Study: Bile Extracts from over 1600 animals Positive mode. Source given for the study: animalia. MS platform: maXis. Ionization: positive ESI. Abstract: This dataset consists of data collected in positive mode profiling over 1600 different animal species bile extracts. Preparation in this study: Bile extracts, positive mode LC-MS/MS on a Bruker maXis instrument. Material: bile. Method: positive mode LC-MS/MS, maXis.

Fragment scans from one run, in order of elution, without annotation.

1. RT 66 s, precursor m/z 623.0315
ProductMz = 289.9464; 331.9511; 351.9597; 393.9706; 413.9773; 415.9694; 455.9866; 457.9878; 475.9926; 477.9902; 540.0060; 541.0107; 558.0170; 623.0320
rel_int = 8; 12; 10; 20; 17; 14; 21; 6; 22; 40; 100; 12; 33; 87

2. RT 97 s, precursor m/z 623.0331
ProductMz = 289.9424; 331.9538; 351.9596; 393.9707; 413.9768; 415.9696; 455.9862; 457.9816; 475.9955; 477.9895; 540.0066; 541.0114; 558.0157; 623.0317
rel_int = 6; 13; 10; 26; 16; 14; 17; 8; 25; 39; 100; 12; 33; 89

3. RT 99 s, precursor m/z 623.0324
ProductMz = 331.9529; 333.9500; 351.9614; 393.9715; 413.9754; 415.9693; 455.9863; 457.9840; 475.9915; 477.9882; 540.0060; 541.0071; 558.0165; 623.0320
rel_int = 13; 6; 9; 27; 17; 12; 22; 7; 24; 41; 100; 13; 36; 99

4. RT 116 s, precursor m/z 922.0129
ProductMz = 136.0488; 805.8007; 922.0168
rel_int = 5; 5; 100

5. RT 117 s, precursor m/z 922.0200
ProductMz = 445.2686; 470.9944; 922.0147
rel_int = 5; 5; 100

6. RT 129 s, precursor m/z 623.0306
ProductMz = 331.9539; 351.9611; 393.9698; 395.9691; 413.9784; 415.9716; 455.9866; 457.9849; 475.9924; 477.9884; 540.0057; 541.0082; 558.0194; 623.0328
rel_int = 15; 10; 28; 7; 16; 16; 22; 8; 24; 47; 100; 12; 37; 89

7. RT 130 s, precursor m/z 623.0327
ProductMz = 289.9453; 331.9537; 351.9599; 393.9709; 413.9723; 415.9726; 455.9868; 457.9835; 475.9964; 477.9891; 540.0062; 541.0050; 558.0143; 623.0332
rel_int = 7; 14; 11; 27; 15; 16; 20; 7; 23; 42; 100; 10; 35; 91

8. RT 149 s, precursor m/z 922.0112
ProductMz = 111.0005; 116.0753; 185.0373; 226.0247; 274.0795; 301.0733; 302.0649; 303.0738; 569.9017; 777.1071; 921.9980
rel_int = 6; 5; 5; 13; 5; 100; 17; 10; 5; 5; 74

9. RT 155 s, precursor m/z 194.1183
ProductMz = 98.0817; 103.0421; 103.0587; 107.0510; 110.0521; 118.0701; 119.0752; 120.0833; 135.0457; 135.1057; 136.0497; 140.0845; 192.0254; 192.1095
rel_int = 6; 14; 27; 13; 5; 5; 7; 100; 16; 6; 8; 5; 5; 8

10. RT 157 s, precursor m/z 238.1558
ProductMz = 99.0843; 122.0695; 140.0846; 151.0846; 164.1230; 166.1018; 192.1163; 193.1148; 238.1546
rel_int = 7; 4; 41; 4; 23; 5; 100; 18; 6

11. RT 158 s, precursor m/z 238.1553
ProductMz = 99.0848; 120.0834; 140.0850; 141.0862; 149.0998; 164.1196; 165.1297; 192.1140; 193.1196; 238.1521
rel_int = 8; 5; 33; 5; 7; 16; 4; 100; 9; 8

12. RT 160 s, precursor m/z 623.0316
ProductMz = 289.9424; 331.9520; 351.9567; 393.9691; 413.9727; 415.9695; 455.9892; 457.9817; 475.9919; 477.9876; 540.0070; 541.0041; 558.0165; 623.0309
rel_int = 8; 14; 8; 25; 14; 15; 20; 6; 23; 34; 100; 12; 31; 89

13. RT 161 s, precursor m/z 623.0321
ProductMz = 289.9421; 331.9546; 351.9601; 353.9591; 393.9693; 413.9748; 415.9744; 455.9880; 475.9948; 477.9892; 540.0060; 541.0058; 558.0199; 623.0322
rel_int = 8; 14; 11; 7; 25; 18; 18; 19; 25; 41; 100; 11; 33; 86

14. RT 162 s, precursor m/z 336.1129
ProductMz = 109.0673; 111.0723; 126.0266; 130.0938; 137.0116; 137.0621; 138.0654; 139.0783; 165.0570; 166.0597; 208.0868; 244.0606; 290.0691; 306.1300
rel_int = 4; 5; 32; 7; 7; 100; 10; 7; 88; 16; 6; 6; 8; 5

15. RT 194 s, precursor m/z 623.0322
ProductMz = 289.9438; 331.9557; 351.9618; 393.9703; 413.9794; 415.9726; 455.9846; 457.9851; 475.9913; 477.9871; 540.0063; 541.0078; 558.0193; 623.0325
rel_int = 6; 11; 9; 25; 13; 13; 21; 6; 21; 35; 100; 10; 37; 88

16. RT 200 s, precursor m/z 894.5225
ProductMz = 182.0728; 217.1206; 226.1222; 277.0853; 496.2880; 498.7887; 502.9240; 507.2137; 580.3307; 608.2685; 622.0161; 877.4323; 878.5098; 894.5106
rel_int = 6; 5; 6; 5; 5; 5; 5; 5; 12; 6; 5; 6; 5; 100

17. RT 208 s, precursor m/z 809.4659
ProductMz = 147.0847; 157.1118; 187.1146; 211.1469; 268.1671; 336.1396; 480.2785; 509.2674; 622.0526; 643.1794; 679.3687; 764.4580; 792.4399; 809.4664
rel_int = 4; 5; 5; 4; 8; 5; 7; 6; 5; 5; 5; 11; 6; 100

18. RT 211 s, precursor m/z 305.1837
ProductMz = 107.0419; 108.0614; 110.0762; 113.0020; 146.0751; 146.0988; 166.0774; 180.0138; 191.0987; 192.1047; 207.0412; 231.1719; 244.1429; 266.0799
rel_int = 8; 6; 6; 7; 11; 100; 7; 6; 6; 33; 6; 6; 5; 6

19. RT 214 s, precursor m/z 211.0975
ProductMz = 105.0366; 106.0402; 149.0621; 150.0146; 150.0678; 183.0897; 192.1083
rel_int = 100; 17; 51; 5; 6; 4; 4

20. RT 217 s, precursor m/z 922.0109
ProductMz = 126.0234; 169.0979; 195.1032; 213.1283; 229.0763; 235.1101; 299.1519; 304.1322; 491.0442; 547.2022; 612.1761; 918.9097; 920.4924; 922.0110
rel_int = 7; 6; 6; 7; 7; 7; 6; 8; 6; 6; 6; 6; 7; 100

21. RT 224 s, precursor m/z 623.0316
ProductMz = 289.9404; 331.9524; 351.9619; 393.9683; 413.9757; 415.9708; 455.9852; 457.9820; 475.9936; 477.9897; 540.0054; 541.0070; 558.0174; 623.0317
rel_int = 8; 13; 9; 25; 14; 14; 22; 8; 23; 42; 100; 14; 33; 94

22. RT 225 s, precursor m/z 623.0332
ProductMz = 289.9445; 331.9547; 351.9601; 393.9691; 413.9755; 415.9728; 455.9870; 457.9855; 475.9923; 477.9891; 540.0049; 541.0085; 558.0186; 623.0317
rel_int = 8; 13; 7; 26; 15; 14; 23; 8; 25; 38; 100; 13; 41; 92

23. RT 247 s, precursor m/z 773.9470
ProductMz = 337.2511; 338.2549; 462.2657; 463.2699; 464.2676; 480.2763; 481.2807; 482.2764; 498.2863; 499.2909; 516.2966
rel_int = 15; 4; 100; 29; 9; 42; 13; 4; 28; 9; 10

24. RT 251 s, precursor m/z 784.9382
ProductMz = 337.2534; 413.2651; 462.2654; 463.2675; 464.2635; 480.2771; 481.2799; 498.2874; 502.2596; 516.2985; 520.2682; 538.2803; 539.2795; 540.2806
rel_int = 17; 10; 86; 24; 8; 33; 13; 24; 13; 8; 26; 100; 24; 10

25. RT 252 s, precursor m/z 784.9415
ProductMz = 337.2532; 413.2655; 462.2652; 463.2693; 464.2661; 480.2753; 481.2783; 498.2869; 499.2914; 502.2567; 520.2687; 538.2790; 539.2845; 540.2820
rel_int = 15; 10; 86; 24; 8; 36; 9; 21; 8; 9; 22; 100; 30; 8

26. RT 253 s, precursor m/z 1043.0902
ProductMz = 462.2679; 463.2713; 480.2761; 481.2798; 498.2870; 499.2903; 516.2963; 517.3013; 538.2803; 539.2835; 540.2822; 1031.5981; 1032.5968; 1033.5924
rel_int = 75; 20; 65; 23; 78; 23; 51; 18; 100; 36; 10; 57; 32; 16

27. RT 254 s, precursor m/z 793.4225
ProductMz = 337.2495; 462.2643; 463.2701; 464.2700; 480.2720; 481.2735; 482.2768; 498.2884; 499.2906; 500.2109; 520.2729; 538.2803; 539.2801; 560.2585
rel_int = 18; 100; 27; 14; 34; 8; 5; 20; 9; 10; 10; 32; 9; 6

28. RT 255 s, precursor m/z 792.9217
ProductMz = 337.2507; 462.2644; 463.2709; 464.2679; 480.2747; 481.2755; 498.2864; 500.2153; 502.2501; 516.2976; 520.2753; 538.2756; 539.2849; 554.2533
rel_int = 17; 100; 36; 8; 40; 13; 18; 7; 7; 10; 10; 33; 9; 8

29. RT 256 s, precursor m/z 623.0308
ProductMz = 289.9420; 331.9539; 351.9593; 393.9706; 413.9768; 415.9712; 455.9866; 457.9830; 475.9944; 477.9888; 540.0054; 541.0062; 558.0159; 623.0310
rel_int = 8; 13; 8; 22; 13; 14; 20; 6; 23; 38; 100; 11; 32; 88

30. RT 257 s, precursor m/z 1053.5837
ProductMz = 462.2695; 463.2720; 480.2773; 481.2793; 498.2861; 499.2896; 516.2989; 517.2970; 538.2789; 539.2859; 540.2860; 1031.5916; 1032.6017; 1053.5737
rel_int = 41; 11; 32; 13; 36; 11; 27; 11; 100; 27; 12; 12; 8; 24
